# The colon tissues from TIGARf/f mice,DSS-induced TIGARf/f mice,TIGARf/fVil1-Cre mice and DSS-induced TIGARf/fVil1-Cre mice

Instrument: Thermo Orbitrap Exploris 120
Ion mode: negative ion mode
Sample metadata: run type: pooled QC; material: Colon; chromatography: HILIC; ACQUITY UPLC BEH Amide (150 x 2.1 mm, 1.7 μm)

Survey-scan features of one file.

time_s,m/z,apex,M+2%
202,361.9888,3.2e4,-
202,166.8355,2.9e4,-
202,293.9322,2.6e4,-
202,203.9827,2.6e4,-
202,223.8949,2.5e4,-
202,197.9064,1.9e5,-
202,198.9082,1.1e5,-
202,220.8733,1.0e5,-
202,231.9441,5.9e4,-
202,251.0786,3.8e4,-
202,250.9760,3.7e4,-
202,181.9528,3.4e4,-
202,181.9115,2.8e4,-
202,152.9367,2.1e4,-
202,318.9740,2.1e4,-
202,162.9401,2.1e4,-
203,162.8426,6.7e4,-
203,281.0891,4.9e4,-
203,303.0084,3.5e4,-
203,193.9622,3.4e4,-
203,277.9360,3.2e4,-
203,193.9157,3.1e4,-
203,193.8396,2.3e4,-
203,258.9840,2.2e4,-
203,305.0230,6.5e4,-
203,171.8745,4.8e4,-
203,350.9471,4.1e4,-
203,276.9585,3.1e4,-
203,212.9767,2.2e4,-
204,197.9303,1.1e5,-
204,160.0376,8.9e4,-
204,193.8541,6.7e4,-
204,161.0218,5.6e4,-
204,173.8864,4.5e4,-
204,157.0393,3.1e4,-
204,218.0307,5.2e4,-
204,243.8863,4.0e4,-
204,240.0624,2.4e4,-
205,167.8776,1.5e5,-
205,247.8991,3.5e4,-
205,233.0568,2.3e4,-
206,170.8874,9.7e4,-
206,170.8427,2.9e4,-
206,180.9344,2.7e4,-
206,177.9818,2.2e4,-
206,266.9154,2.0e5,-
206,191.8581,1.5e5,-
206,268.9108,7.3e4,-
206,220.9438,4.5e4,-
206,172.0980,2.5e4,-
206,172.8207,2.1e4,-
208,160.0376,9.2e4,-
208,353.2327,5.8e4,-
208,223.9185,2.7e4,-
209,201.9971,6.4e4,-
209,159.0425,3.5e4,-
209,170.8235,2.9e4,-
209,172.8203,2.6e4,-
209,308.9700,2.5e4,-
209,206.0935,2.3e4,-
209,318.9986,2.3e4,-
209,279.9247,2.3e4,-
209,391.7889,2.2e4,-
209,161.0092,7.6e4,-
209,245.9868,6.8e4,-
209,233.9434,3.2e4,-
209,249.9880,3.0e4,-
209,258.8995,3.0e4,-
209,260.8964,2.6e4,-
209,234.0980,2.1e4,-
209,397.7837,2.1e4,-
210,159.0776,2.2e4,-
210,168.8287,2.2e4,-
211,244.0826,7.9e4,-
211,166.0510,7.0e4,-
211,232.9653,4.3e4,-
211,208.0616,3.5e4,-
211,220.7761,2.9e4,-
212,184.0616,3.7e4,-
212,168.8266,2.7e4,-
212,197.0431,2.7e4,-
212,165.8374,2.2e5,-
212,243.8863,2.9e4,-
212,182.0822,2.3e4,-
212,159.0150,2.2e4,-
213,189.0081,6.1e4,-
213,164.9640,5.5e4,-
213,196.8529,4.2e4,-
213,187.9811,3.4e4,-
213,164.0718,2.7e4,-
213,256.9961,2.7e4,-
213,160.0515,2.5e4,-
213,248.9071,2.4e4,-
213,180.9416,2.4e4,-
213,250.9041,2.4e4,-
213,185.0067,2.4e4,-
213,257.8193,2.2e4,-
213,163.8404,2.2e5,-
213,216.7807,1.8e5,-
213,152.0718,3.6e4,-
213,307.2644,2.2e4,-
214,214.7832,1.9e5,-
214,303.2330,1.6e5,-
214,212.7859,1.0e5,-
214,218.7785,8.3e4,-
214,171.8308,7.1e4,-
214,296.9510,3.0e4,-
214,305.2485,2.9e4,-
214,173.9980,2.1e4,-
214,160.0375,8.1e4,-
214,369.2270,6.6e4,-
214,227.0749,4.8e4,-
214,161.0218,4.5e4,-
214,172.8207,3.2e4,-
214,157.0395,3.1e4,-
214,250.9759,2.8e4,-
214,181.0506,2.8e4,-
214,196.0616,2.1e4,-
215,234.9144,8.0e4,-
215,191.9750,3.6e4,-
215,236.9095,2.8e4,-
215,176.8174,2.4e4,-
215,179.8782,2.3e4,-
216,178.8154,3.6e4,-
216,191.0826,2.2e5,-
216,223.7983,1.4e5,50
216,221.8006,8.3e4,-
216,189.0670,3.1e4,-
216,180.8130,2.7e4,-
217,279.2330,2.5e5,-
217,278.0784,1.2e5,-
217,204.1241,1.1e5,-
217,236.0676,7.6e4,-
217,155.8742,6.3e4,-
217,390.1144,5.5e4,-
217,264.1453,5.1e4,-
217,389.1195,4.9e4,-
217,384.0291,4.2e4,-
217,386.0271,3.6e4,-
217,157.8720,3.5e4,-
217,247.0725,2.7e4,-
218,242.2127,7.3e4,-
218,257.2393,2.1e4,-
219,253.2173,1.5e5,-
219,170.8236,3.8e4,-
220,171.8852,2.1e5,-
220,217.8782,1.4e5,-
220,244.8970,1.2e5,-
220,241.2172,4.4e4,-
220,196.8530,4.3e4,-
220,192.8563,2.1e5,-
220,212.7858,9.8e4,-
220,198.9036,7.8e4,-
220,219.8754,5.7e4,-
220,178.8227,5.5e4,-
220,285.2070,5.1e4,-
220,251.2014,3.7e4,-
221,167.8371,2.6e5,-
221,214.7832,2.1e5,-
221,163.8404,2.1e5,-
221,165.8374,2.0e5,-
221,216.7806,1.9e5,47
221,175.8284,1.1e5,-
221,173.8822,6.1e4,-
221,241.8023,4.4e4,-
221,194.8545,3.8e4,-
221,172.8208,3.6e4,-
221,213.8831,3.1e4,-
221,248.0800,3.0e4,-
222,227.2016,2.5e5,-
222,249.1858,2.5e4,-
223,152.0354,2.5e5,-
223,189.0669,2.4e5,-
223,153.0306,2.0e5,-
223,328.0398,8.9e4,-
223,301.0207,8.9e4,-
223,261.0881,6.3e4,-
223,244.0594,6.2e4,-
223,182.0459,4.9e4,-
223,322.9892,3.2e4,-
223,303.0831,3.1e4,-
223,323.0022,2.5e4,-
223,303.0178,2.3e4,-
223,367.0448,1.2e5,-
223,357.0545,1.1e5,-
223,225.1861,6.5e4,-
224,329.0851,1.2e5,-
224,309.0953,5.7e4,-
224,312.0950,3.0e4,-
224,176.0718,2.1e4,-
225,367.0684,2.1e4,-
225,367.1292,2.1e4,-
225,171.8310,1.0e5,-
225,263.8815,5.4e4,-
225,309.9285,4.3e4,-
226,256.8884,7.9e4,-
226,258.8855,5.2e4,-
226,261.8844,4.6e4,-
226,220.9121,3.8e4,-
226,265.8792,3.4e4,-
